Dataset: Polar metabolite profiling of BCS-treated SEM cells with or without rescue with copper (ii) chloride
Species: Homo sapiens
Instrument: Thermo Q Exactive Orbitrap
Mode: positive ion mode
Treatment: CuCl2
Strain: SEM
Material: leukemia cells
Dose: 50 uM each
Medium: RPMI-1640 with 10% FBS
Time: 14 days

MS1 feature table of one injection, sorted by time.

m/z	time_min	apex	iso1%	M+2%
118.065	9.91	9.9e4	-	-
234.097	9.91	9.2e4	-	-
477.367	9.91	9.2e4	-	-
723.509	9.91	7.3e4	-	-
293.097	9.94	4.2e5	-	-
543.026	9.94	3.5e5	-	-
312.114	9.94	1.5e5	-	-
378.067	9.94	1.4e5	-	-
583.045	9.94	1.3e5	-	-
252.997	9.94	9.5e4	-	-
212.165	9.94	9.3e4	-	-
146.118	9.94	8.2e4	-	-
250.988	9.94	7.4e4	-	-
156.138	9.94	6.3e4	-	-
376.025	9.96	4.8e5	-	-
309.078	9.96	3.5e5	-	-
273.000	9.96	2.9e5	-	-
140.011	9.96	2.2e5	-	-
298.096	9.96	2.0e5	-	-
336.139	9.96	2.0e5	-	-
430.035	9.96	1.9e5	-	-
168.011	9.96	1.7e5	-	-
126.266	9.96	1.6e5	-	-
329.060	9.96	1.5e5	-	-
340.988	9.96	1.2e5	-	-
170.045	9.96	1.1e5	-	-
401.986	9.96	1.1e5	-	-
244.092	9.96	8.4e4	-	-
416.052	9.96	8.3e4	-	-
134.081	9.96	8.2e4	-	-
71.572	9.96	7.2e4	-	-
270.115	9.96	7.2e4	-	-
716.152	9.98	4.7e5	-	-
478.098	9.98	2.2e5	-	-
442.036	9.98	1.4e5	-	-
171.076	9.98	1.3e5	-	-
121.028	9.98	9.5e4	-	-
560.985	9.98	7.2e4	-	-
313.175	9.98	7.0e4	-	-
530.054	10.01	3.4e5	-	-
174.204	10.01	2.1e5	-	-
310.110	10.01	1.7e5	-	-
229.199	10.01	1.4e5	-	-
117.091	10.01	1.2e5	-	-
222.097	10.01	1.1e5	-	-
192.087	10.01	1.0e5	-	-
277.053	10.01	7.1e4	-	-
129.066	10.01	6.7e4	-	-
172.061	10.01	6.5e4	-	-
195.003	10.03	2.9e5	-	-
379.105	10.03	2.3e5	-	-
491.089	10.03	1.9e5	-	-
238.092	10.03	1.7e5	-	-
95.102	10.03	1.3e5	-	-
237.196	10.03	1.2e5	-	-
445.382	10.03	1.2e5	-	-
189.123	10.03	1.1e5	-	-
142.050	10.03	9.3e4	-	-
184.096	10.03	9.2e4	-	-
142.086	10.03	8.9e4	-	-
123.092	10.03	8.1e4	-	-
214.099	10.03	6.9e4	-	-
167.081	10.03	6.7e4	-	-
321.053	10.06	5.7e5	15	-
303.081	10.06	1.9e5	-	-
448.046	10.06	1.7e5	-	-
250.999	10.06	1.6e5	-	-
190.107	10.06	1.6e5	-	-
270.045	10.06	1.4e5	-	-
211.169	10.06	1.1e5	-	-
549.034	10.06	1.0e5	-	-
217.082	10.06	1.0e5	-	-
103.955	10.06	1.0e5	-	-
203.062	10.06	8.5e4	-	-
112.039	10.06	8.4e4	-	-
176.962	10.06	8.1e4	-	-
280.162	10.06	7.2e4	-	-
161.107	10.06	6.8e4	-	-
166.063	10.08	2.0e5	-	-
518.256	10.08	1.5e5	-	-
167.068	10.08	1.5e5	-	-
489.114	10.08	1.5e5	-	-
215.066	10.08	1.1e5	-	-
235.056	10.08	1.0e5	-	-
506.256	10.08	8.7e4	-	-
289.103	10.08	8.6e4	-	-
294.116	10.08	8.2e4	-	-
246.080	10.08	7.6e4	-	-
74.023	10.08	7.6e4	-	-
271.152	10.08	7.4e4	-	-
293.195	10.08	6.4e4	-	-
150.065	10.08	6.0e4	-	-
205.082	10.11	7.9e5	-	-
260.076	10.11	3.4e5	-	-
161.128	10.11	2.1e5	-	-
449.336	10.11	2.0e5	-	-
164.143	10.11	1.6e5	-	-
178.071	10.11	1.4e5	-	-
307.063	10.11	1.3e5	-	-
273.119	10.11	1.3e5	-	-
281.139	10.11	1.2e5	-	-
168.123	10.11	1.1e5	-	-
332.044	10.11	1.0e5	-	-
457.303	10.11	9.7e4	-	-
386.162	10.11	8.8e4	-	-
174.040	10.11	8.8e4	-	-
247.044	10.11	8.4e4	-	-
159.113	10.11	7.3e4	-	-
116.107	10.11	6.0e4	-	-
158.154	10.13	7.5e5	-	-
320.108	10.13	4.9e5	14	-
210.061	10.13	3.5e5	-	-
255.009	10.13	1.9e5	-	-
233.026	10.13	1.7e5	-	-
280.101	10.13	1.4e5	-	-
190.071	10.13	1.1e5	-	-
188.055	10.13	1.0e5	-	-
347.096	10.13	1.0e5	-	-
435.218	10.13	9.0e4	-	-
399.109	10.13	8.5e4	-	-
210.100	10.13	8.3e4	-	-
250.051	10.13	8.1e4	-	-
396.197	10.13	8.0e4	-	-
121.966	10.13	7.5e4	-	-
428.383	10.13	7.1e4	-	-
136.105	10.13	6.7e4	-	-
103.131	10.13	6.6e4	-	-
268.103	10.13	6.6e4	-	-
174.112	10.13	6.3e4	-	-
297.191	10.13	6.2e4	-	-
245.113	10.16	7.3e5	10	-
264.071	10.16	1.7e5	-	-
208.081	10.16	1.3e5	-	-
506.013	10.16	1.0e5	-	-
611.096	10.16	9.1e4	-	-
233.077	10.16	7.4e4	-	-
664.454	10.16	6.9e4	-	-
312.126	10.16	6.7e4	-	-
192.050	10.18	3.6e5	-	-
450.017	10.18	3.4e5	-	-
212.043	10.18	1.8e5	-	-
154.086	10.18	9.3e4	-	-
212.056	10.18	9.0e4	-	-
472.128	10.18	8.9e4	-	-
813.131	10.18	8.8e4	-	-
72.044	10.18	8.4e4	-	-
267.084	10.18	7.7e4	-	-
296.063	10.18	6.4e4	-	-
260.053	10.21	1.6e5	-	-
342.102	10.21	1.2e5	-	-
302.107	10.21	9.7e4	-	-
491.032	10.21	8.3e4	-	-
226.159	10.21	6.0e4	-	-
625.111	10.23	4.2e5	18	-
191.066	10.23	3.3e5	-	-
200.056	10.23	1.5e5	-	-
791.149	10.23	1.3e5	-	-
232.081	10.23	1.3e5	-	-
646.041	10.23	1.2e5	-	-
708.042	10.23	7.8e4	-	-
461.206	10.23	7.6e4	-	-
242.066	10.23	7.4e4	-	-
152.016	10.23	6.9e4	-	-
399.993	10.23	6.7e4	-	-
81.045	10.23	6.0e4	-	-
405.008	10.26	3.3e5	-	-
185.056	10.26	2.6e5	-	-
422.035	10.26	2.6e5	-	-
322.016	10.26	2.3e5	-	-
168.065	10.26	1.9e5	-	-
360.112	10.26	1.2e5	-	-
129.147	10.26	1.0e5	-	-
418.004	10.26	9.9e4	-	-
142.123	10.26	9.7e4	-	-
351.091	10.26	7.9e4	-	-
322.076	10.26	7.8e4	-	-
156.987	10.26	7.5e4	-	-
272.076	10.26	6.3e4	-	-
253.154	10.26	5.9e4	-	-
245.077	10.28	5.4e5	-	-
144.066	10.28	3.8e5	-	-
615.149	10.28	2.5e5	27	-
652.049	10.28	2.5e5	25	-
276.118	10.28	2.4e5	-	-
324.058	10.28	1.9e5	-	-
255.065	10.28	1.3e5	-	-
126.055	10.28	1.0e5	-	-
426.989	10.28	9.0e4	-	-
254.012	10.28	7.5e4	-	-
289.066	10.28	6.3e4	-	-
102.128	10.31	7.6e5	-	-
190.199	10.31	3.7e5	-	-
336.022	10.31	2.0e5	-	-
215.055	10.31	1.2e5	-	-
134.118	10.33	7.6e5	9	-
233.065	10.33	1.6e5	-	-
206.066	10.33	1.2e5	-	-
277.139	10.36	2.0e5	-	-
235.092	10.36	1.9e5	-	-
365.067	10.36	1.3e5	-	-
965.094	10.36	1.3e5	-	-
453.033	10.36	1.0e5	-	-
351.042	10.36	9.5e4	-	-
171.040	10.36	6.9e4	-	-
254.175	10.36	5.9e4	-	-
231.097	10.38	6.3e5	10	-
257.077	10.38	2.2e5	-	-
364.091	10.38	1.7e5	-	-
187.071	10.38	1.1e5	-	-
271.104	10.38	7.7e4	-	-
173.044	10.38	6.6e4	-	-
291.949	10.41	1.6e5	-	-
289.053	10.41	1.5e5	-	-
251.041	10.41	1.2e5	-	-
248.042	10.41	8.7e4	-	-
271.027	10.43	1.5e5	-	-
190.993	10.43	1.2e5	-	-
337.087	10.43	1.1e5	-	-
284.097	10.43	9.3e4	-	-
332.976	10.43	7.5e4	-	-
757.081	10.46	2.5e5	28	-
231.011	10.46	2.3e5	-	-
254.087	10.46	1.0e5	-	-
391.959	10.46	9.0e4	-	-
349.053	10.46	8.7e4	-	-
209.003	10.48	1.1e5	-	-
137.046	10.48	7.2e4	-	-
139.087	10.51	1.4e5	-	-
221.077	10.53	3.2e5	-	-
262.103	10.53	2.4e5	-	-
232.140	10.53	2.3e5	-	-
179.035	10.53	1.2e5	-	-
268.103	10.53	8.9e4	-	-
146.165	10.56	5.6e5	-	-
269.077	10.56	2.2e5	-	-
89.071	10.56	8.2e4	-	-
244.045	10.56	6.8e4	-	-
241.031	10.61	2.3e5	-	-
259.042	10.61	1.7e5	-	-
393.101	10.61	1.1e5	-	-
230.077	10.61	8.2e4	-	-
216.098	10.61	8.1e4	-	-
433.094	10.61	7.5e4	-	-
162.009	10.61	7.3e4	-	-
204.134	10.61	6.7e4	-	-
266.027	10.61	6.5e4	-	-
222.061	10.63	4.7e5	13	-
357.054	10.63	2.9e5	-	-
229.043	10.63	2.8e5	-	-
206.077	10.63	1.9e5	-	-
110.024	10.63	1.8e5	-	-
189.051	10.63	1.2e5	-	-
160.060	10.63	1.0e5	-	-
266.087	10.63	1.0e5	-	-
314.107	10.63	9.3e4	-	-
319.160	10.63	8.6e4	-	-
128.107	10.63	7.2e4	-	-
252.997	10.63	6.2e4	-	-
297.003	10.63	6.1e4	-	-
290.145	10.66	3.7e5	-	-
250.050	10.66	2.3e5	-	-
307.026	10.66	2.0e5	-	-
475.094	10.66	1.7e5	-	-
385.002	10.66	1.5e5	-	-
176.055	10.66	1.4e5	-	-
283.018	10.66	1.4e5	-	-
301.052	10.66	1.2e5	-	-
246.060	10.66	1.2e5	-	-
243.026	10.66	1.1e5	-	-
113.035	10.66	1.1e5	-	-
355.062	10.66	1.1e5	-	-
127.050	10.66	1.0e5	-	-
415.083	10.66	9.9e4	-	-
129.139	10.66	9.4e4	-	-
180.050	10.66	9.0e4	-	-
143.045	10.66	8.8e4	-	-
399.047	10.66	8.5e4	-	-
162.040	10.66	8.5e4	-	-
87.055	10.66	7.5e4	-	-
403.012	10.66	7.4e4	-	-
190.035	10.66	7.1e4	-	-
299.086	10.66	7.1e4	-	-
87.104	10.66	6.5e4	-	-
383.102	10.66	6.4e4	-	-
126.091	10.66	6.1e4	-	-
196.022	10.66	6.0e4	-	-
244.079	10.68	7.3e5	8	-
234.077	10.68	6.8e5	8	32
163.071	10.68	3.3e5	-	-
281.029	10.68	3.2e5	-	-
248.087	10.68	2.7e5	-	-
317.047	10.68	2.5e5	-	-
223.056	10.68	2.2e5	-	-
184.082	10.68	1.9e5	-	-
174.040	10.68	1.8e5	-	-
431.078	10.68	1.5e5	-	-
383.115	10.68	1.4e5	-	-
391.100	10.68	1.3e5	-	-
244.066	10.68	1.3e5	-	-
364.097	10.68	1.2e5	-	-
198.097	10.68	1.1e5	-	-
302.070	10.68	1.0e5	-	-
219.097	10.68	8.1e4	-	-
338.076	10.68	8.0e4	-	-
116.034	10.68	7.1e4	-	-
269.027	10.68	6.5e4	-	-
170.058	10.68	6.5e4	-	-
89.115	10.68	6.4e4	-	-
386.161	10.68	6.3e4	-	-
119.090	10.68	6.2e4	-	-
271.152	10.68	6.2e4	-	-
230.066	10.71	7.3e5	12	-
245.026	10.71	2.6e5	-	-
223.075	10.71	2.4e5	-	-
248.124	10.71	2.4e5	-	-
391.085	10.71	1.5e5	-	-
184.067	10.71	1.4e5	-	-
182.027	10.71	1.1e5	-	-
246.001	10.71	1.1e5	-	-
419.079	10.71	9.6e4	-	-
398.056	10.71	8.1e4	-	-
186.124	10.71	8.0e4	-	-
381.050	10.71	8.0e4	-	-
214.099	10.71	7.6e4	-	-
527.158	10.71	7.1e4	-	-
380.047	10.71	7.1e4	-	-
339.102	10.71	6.3e4	-	-
230.027	10.73	7.6e5	-	-
262.139	10.73	2.5e5	-	-
184.049	10.73	2.4e5	-	-
208.045	10.73	2.1e5	-	-
304.161	10.73	2.0e5	-	-
150.998	10.73	1.9e5	-	-
261.121	10.73	1.1e5	-	-
337.061	10.73	8.9e4	-	-
169.097	10.73	8.0e4	-	-
267.084	10.73	6.3e4	-	-
347.057	10.76	2.2e5	-	-
222.982	10.76	1.0e5	-	-
272.038	10.76	1.0e5	-	-
305.047	10.76	6.7e4	-	-
347.071	10.78	3.2e5	-	-
369.052	10.78	1.7e5	-	-
273.072	10.78	1.1e5	-	-
283.042	10.78	1.0e5	-	-
178.993	10.81	1.3e5	-	-
868.132	10.81	1.0e5	-	-
319.076	10.81	9.1e4	-	-
95.060	10.83	1.5e5	-	-
222.040	10.83	1.1e5	-	-
389.129	10.86	7.9e4	-	-
449.089	10.86	7.6e4	-	-
154.097	10.89	2.5e5	-	-
171.005	10.89	1.4e5	-	-
276.155	10.89	1.1e5	-	-
205.082	10.94	1.5e5	-	-
433.094	10.94	6.5e4	-	-
252.993	10.99	5.4e5	-	-
249.060	10.99	4.6e5	-	-
273.037	10.99	3.7e5	-	-
318.092	10.99	3.5e5	-	-
260.076	10.99	3.0e5	-	-
340.086	10.99	2.0e5	-	-
271.042	10.99	2.0e5	-	-
204.050	10.99	1.6e5	-	-
278.086	10.99	1.5e5	-	-
268.967	10.99	1.4e5	-	-
313.029	10.99	1.2e5	-	-
329.097	10.99	7.4e4	-	-
196.982	10.99	7.2e4	-	-
181.008	11.01	3.8e5	-	-
276.071	11.01	3.0e5	-	-
482.996	11.01	1.7e5	-	-
219.050	11.01	1.6e5	-	-
335.058	11.01	1.3e5	-	-
165.051	11.01	8.3e4	-	-
243.061	11.01	7.9e4	-	-
461.001	11.01	7.7e4	-	-
412.961	11.01	6.9e4	-	-
185.044	11.01	6.8e4	-	-
155.034	11.01	6.7e4	-	-
200.041	11.01	6.6e4	-	-
162.998	11.01	6.4e4	-	-
468.999	11.01	6.3e4	-	-
337.087	11.01	6.2e4	-	-
297.021	11.01	6.0e4	-	-
231.061	11.04	2.7e5	-	-
226.056	11.04	2.5e5	-	-
319.063	11.04	2.4e5	-	-
336.022	11.04	2.4e5	-	-
246.985	11.04	2.3e5	-	-
274.056	11.04	2.0e5	-	-
307.076	11.04	1.5e5	-	-
224.076	11.04	1.3e5	-	-
275.040	11.04	1.2e5	-	-
287.037	11.04	1.0e5	-	-
431.100	11.04	9.5e4	-	-
201.051	11.04	9.4e4	-	-
282.081	11.04	9.0e4	-	-
330.029	11.04	6.9e4	-	-
